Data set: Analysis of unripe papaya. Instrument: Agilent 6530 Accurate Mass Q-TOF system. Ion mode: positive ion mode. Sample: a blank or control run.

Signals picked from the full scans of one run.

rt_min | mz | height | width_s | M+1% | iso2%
28.01 | 131.930 | 1.6e3 | 29 | - | -
28.01 | 87.925 | 1.2e3 | 3 | - | -
28.03 | 182.973 | 1.6e3 | 5 | - | -
28.03 | 230.248 | 1.5e3 | 16 | - | -
28.05 | 130.158 | 1.5e3 | 44 | - | -
28.05 | 124.963 | 1.3e3 | 7 | - | -
28.05 | 140.962 | 1.3e3 | 4 | - | -
28.05 | 408.308 | 1.3e3 | 14 | - | -
28.06 | 69.071 | 2.2e3 | 5 | - | -
28.08 | 184.005 | 1.9e3 | 6 | - | -
28.09 | 130.130 | 1.3e3 | 6 | - | -
28.11 | 130.158 | 1.6e3 | 3 | - | -
28.12 | 113.963 | 1.4e3 | 27 | - | -
28.15 | 182.975 | 1.8e3 | 10 | - | -
28.17 | 163.132 | 1.8e3 | 24 | - | -
28.19 | 694.140 | 1.4e3 | 10 | - | -
28.19 | 924.015 | 2.5e3 | 21 | - | -
28.21 | 140.959 | 1.8e3 | 16 | - | -
28.22 | 244.228 | 2.1e3 | 4 | - | -
28.22 | 59.057 | 1.6e3 | 8 | - | -
28.23 | 244.226 | 2.2e3 | 6 | - | -
28.26 | 163.129 | 1.7e3 | 4 | - | -
28.28 | 694.140 | 1.3e3 | 11 | - | -
28.30 | 130.159 | 1.8e3 | 31 | - | -
28.35 | 230.247 | 1.2e3 | 7 | - | -
28.39 | 140.961 | 1.7e3 | 2 | - | -
28.42 | 140.957 | 1.4e3 | 3 | - | -
28.44 | 163.131 | 1.8e3 | 21 | - | -
28.45 | 72.938 | 1.3e3 | 25 | - | -
28.49 | 140.957 | 1.5e3 | 2 | - | -
28.49 | 182.971 | 1.4e3 | 1 | - | -
28.50 | 230.247 | 1.3e3 | 15 | - | -
28.51 | 182.976 | 2.0e3 | 2 | - | -
28.55 | 183.079 | 1.6e3 | 5 | - | -
28.56 | 140.961 | 1.6e3 | 4 | - | -
28.56 | 113.962 | 1.2e3 | 7 | - | -
28.60 | 694.142 | 1.6e3 | 11 | - | -
28.62 | 140.958 | 1.8e3 | 3 | - | -
28.65 | 228.195 | 1.6e3 | 39 | - | -
28.65 | 182.979 | 1.4e3 | 1 | - | -
28.68 | 140.959 | 1.6e3 | 8 | - | -
28.69 | 129.127 | 2.1e3 | 7 | - | -
28.72 | 182.974 | 1.5e3 | 2 | - | -
28.74 | 408.306 | 1.3e3 | 4 | - | -
28.77 | 258.278 | 1.5e3 | 2 | - | -
28.78 | 182.972 | 1.6e3 | 3 | - | -
28.78 | 228.193 | 1.4e3 | 7 | - | -
28.79 | 258.280 | 1.3e3 | 4 | - | -
28.81 | 408.310 | 1.3e3 | 2 | - | -
28.83 | 140.957 | 1.3e3 | 2 | - | -
28.84 | 408.304 | 1.2e3 | 3 | - | -
28.85 | 149.024 | 2.3e3 | 6 | - | -
28.86 | 163.131 | 1.8e3 | 17 | - | -
28.87 | 924.014 | 2.3e3 | 22 | - | -
28.87 | 694.140 | 1.8e3 | 22 | - | -
28.88 | 748.039 | 1.3e3 | 18 | - | -
28.88 | 59.059 | 1.7e3 | 44 | - | -
28.93 | 185.096 | 1.3e3 | 3 | - | -
28.93 | 274.273 | 1.2e3 | 15 | - | -
28.94 | 182.973 | 1.7e3 | 8 | - | -
28.97 | 144.981 | 1.2e3 | 32 | - | -
29.01 | 408.308 | 1.3e3 | 6 | - | -
29.01 | 182.968 | 1.8e3 | 3 | - | -
29.02 | 182.973 | 1.7e3 | 8 | - | -
29.06 | 215.163 | 2.3e3 | 6 | - | -
29.06 | 221.120 | 1.6e3 | 6 | - | -
29.06 | 105.033 | 1.5e3 | 3 | - | -
29.06 | 127.111 | 1.3e3 | 8 | - | -
29.07 | 140.959 | 1.8e3 | 15 | - | -
29.10 | 924.014 | 2.2e3 | 22 | - | -
29.11 | 748.037 | 1.2e3 | 7 | - | -
29.11 | 163.131 | 2.0e3 | 24 | - | -
29.12 | 230.247 | 1.2e3 | 8 | - | -
29.13 | 185.095 | 1.3e3 | 6 | - | -
29.16 | 199.170 | 1.2e3 | 1 | - | -
29.16 | 195.106 | 1.3e3 | 2 | - | -
29.17 | 140.961 | 1.4e3 | 8 | - | -
29.19 | 182.969 | 1.8e3 | 4 | - | -
29.20 | 131.930 | 1.4e3 | 49 | - | -
29.22 | 228.196 | 1.6e3 | 38 | - | -
29.23 | 185.096 | 1.3e3 | 1 | - | -
29.25 | 230.248 | 1.3e3 | 7 | - | -
29.27 | 237.184 | 1.7e3 | 8 | - | -
29.28 | 274.273 | 1.3e3 | 3 | - | -
29.28 | 227.165 | 1.5e3 | 6 | - | -
29.29 | 694.140 | 1.6e3 | 21 | - | -
29.29 | 140.960 | 1.5e3 | 10 | - | -
29.30 | 163.131 | 1.9e3 | 4 | - | -
29.30 | 302.231 | 1.2e3 | 11 | - | -
29.30 | 182.971 | 1.5e3 | 6 | - | -
29.32 | 297.082 | 1.3e3 | 12 | - | -
29.32 | 72.937 | 1.3e3 | 4 | - | -
29.33 | 408.307 | 1.3e3 | 13 | - | -
29.33 | 748.036 | 1.2e3 | 13 | - | -
29.34 | 199.168 | 1.6e3 | 17 | - | -
29.35 | 59.058 | 2.0e3 | 16 | - | -
29.35 | 274.273 | 1.2e3 | 1 | - | -
29.36 | 230.246 | 1.4e3 | 13 | - | -
29.37 | 182.972 | 1.6e3 | 4 | - | -
29.43 | 163.129 | 1.9e3 | 9 | - | -
29.44 | 105.034 | 2.0e3 | 5 | - | -
29.46 | 182.973 | 1.6e3 | 3 | - | -
29.47 | 924.016 | 2.4e3 | 13 | - | -
29.48 | 131.930 | 1.3e3 | 8 | - | -
29.50 | 130.159 | 1.6e3 | 17 | - | -
29.54 | 158.968 | 2.5e3 | 38 | - | -
29.55 | 158.080 | 1.2e3 | 10 | - | -
29.58 | 408.308 | 1.6e3 | 19 | - | -
29.59 | 274.271 | 1.3e3 | 9 | - | -
29.59 | 218.210 | 1.2e3 | 6 | - | -
29.61 | 185.096 | 1.3e3 | 3 | - | -
29.62 | 572.436 | 1.6e3 | 20 | - | -
29.64 | 103.956 | 1.6e3 | 9 | - | -
29.66 | 59.058 | 1.9e3 | 27 | - | -
29.66 | 140.961 | 1.5e3 | 18 | - | -
29.69 | 748.038 | 1.3e3 | 22 | - | -
29.69 | 158.080 | 1.3e3 | 5 | - | -
29.69 | 449.829 | 1.6e3 | 6 | - | -
29.70 | 228.193 | 1.5e3 | 2 | - | -
29.70 | 228.195 | 1.7e3 | 24 | - | -
29.71 | 60.045 | 1.3e3 | 6 | - | -
29.73 | 158.153 | 1.3e3 | 53 | - | -
29.75 | 140.961 | 1.4e3 | 9 | - | -
29.76 | 140.957 | 1.3e3 | 2 | - | -
29.79 | 484.383 | 1.8e3 | 11 | - | -
29.80 | 163.131 | 2.5e3 | 13 | - | -
29.80 | 219.194 | 1.9e3 | 5 | - | -
29.80 | 427.815 | 2.1e3 | 5 | - | -
29.81 | 418.801 | 1.3e3 | 2 | - | -
29.82 | 408.308 | 1.9e3 | 19 | - | -
29.84 | 408.312 | 1.2e3 | 2 | - | -
29.84 | 427.818 | 1.8e3 | 3 | - | -
29.84 | 199.168 | 1.4e3 | 6 | - | -
29.84 | 185.099 | 1.3e3 | 2 | - | -
29.86 | 289.143 | 2.4e3 | 2 | - | -
29.86 | 182.974 | 1.8e3 | 4 | - | -
29.87 | 314.282 | 1.9e3 | 6 | - | -
29.87 | 285.187 | 1.3e3 | 2 | - | -
29.87 | 105.034 | 1.6e3 | 8 | - | -
29.88 | 268.162 | 2.1e3 | 6 | - | -
29.88 | 163.129 | 1.6e3 | 2 | - | -
29.89 | 197.096 | 2.4e3 | 5 | - | -
29.89 | 182.969 | 1.7e3 | 7 | - | -
29.89 | 289.141 | 2.0e3 | 3 | - | -
29.89 | 158.082 | 1.5e3 | 8 | - | -
29.89 | 274.274 | 1.2e3 | 14 | - | -
29.90 | 405.801 | 2.0e3 | 5 | - | -
29.91 | 792.567 | 1.9e3 | 7 | 54 | -
29.91 | 396.787 | 1.4e3 | 4 | - | -
29.94 | 228.195 | 1.5e3 | 11 | - | -
29.95 | 749.540 | 1.8e3 | 2 | - | -
29.96 | 223.990 | 1.2e3 | 3 | - | -
29.98 | 274.273 | 1.7e3 | 9 | - | -
29.99 | 185.095 | 1.3e3 | 2 | - | -
29.99 | 396.331 | 1.8e3 | 35 | - | -
30.00 | 383.294 | 2.0e3 | 3 | - | -
30.02 | 694.140 | 1.7e3 | 22 | - | -
30.02 | 228.196 | 1.5e3 | 9 | - | -
30.03 | 228.193 | 1.4e3 | 2 | - | -
30.04 | 352.305 | 1.6e3 | 12 | - | -
30.07 | 694.147 | 1.2e3 | 3 | - | -
30.07 | 59.060 | 1.9e3 | 2 | - | -
30.07 | 182.968 | 1.8e3 | 3 | - | -
30.10 | 185.096 | 1.3e3 | 2 | - | -
30.11 | 748.037 | 1.3e3 | 22 | - | -
30.11 | 274.271 | 1.3e3 | 3 | - | -
30.16 | 185.097 | 1.3e3 | 2 | - | -
30.16 | 228.194 | 1.4e3 | 2 | - | -
30.18 | 163.131 | 2.0e3 | 28 | - | -
30.19 | 408.307 | 1.5e3 | 5 | - | -
30.20 | 247.226 | 1.5e3 | 11 | - | -
30.21 | 228.194 | 1.6e3 | 2 | - | -
30.21 | 643.460 | 1.5e3 | 6 | - | -
30.21 | 131.930 | 1.2e3 | 12 | - | -
30.21 | 674.503 | 1.6e3 | 23 | - | -
30.21 | 229.144 | 1.5e3 | 4 | - | -
30.22 | 185.095 | 1.6e3 | 4 | - | -
30.23 | 662.495 | 1.9e3 | 8 | - | -
30.23 | 304.299 | 1.2e3 | 30 | - | -
30.23 | 229.141 | 1.6e3 | 2 | - | -
30.24 | 274.273 | 1.3e3 | 8 | - | -
30.24 | 199.169 | 1.3e3 | 8 | - | -
30.25 | 182.970 | 1.4e3 | 2 | - | -
30.27 | 185.099 | 1.5e3 | 8 | - | -
30.27 | 228.194 | 1.6e3 | 3 | - | -
30.28 | 748.038 | 1.3e3 | 17 | - | -
30.30 | 599.436 | 1.8e3 | 6 | - | -
30.31 | 630.472 | 1.3e3 | 2 | - | -
30.33 | 618.468 | 2.5e3 | 7 | - | -
30.34 | 60.045 | 1.5e3 | 4 | - | -
30.34 | 230.247 | 1.4e3 | 58 | - | -
30.35 | 163.128 | 1.3e3 | 3 | - | -
30.36 | 694.141 | 1.5e3 | 21 | - | -
30.37 | 182.968 | 1.7e3 | 9 | - | -
30.38 | 158.081 | 1.4e3 | 14 | - | -
30.39 | 408.308 | 1.5e3 | 15 | - | -
30.40 | 924.015 | 2.2e3 | 22 | - | -
30.41 | 140.960 | 1.4e3 | 18 | - | -
30.43 | 144.981 | 1.3e3 | 25 | - | -
30.43 | 555.410 | 2.4e3 | 5 | 36 | -
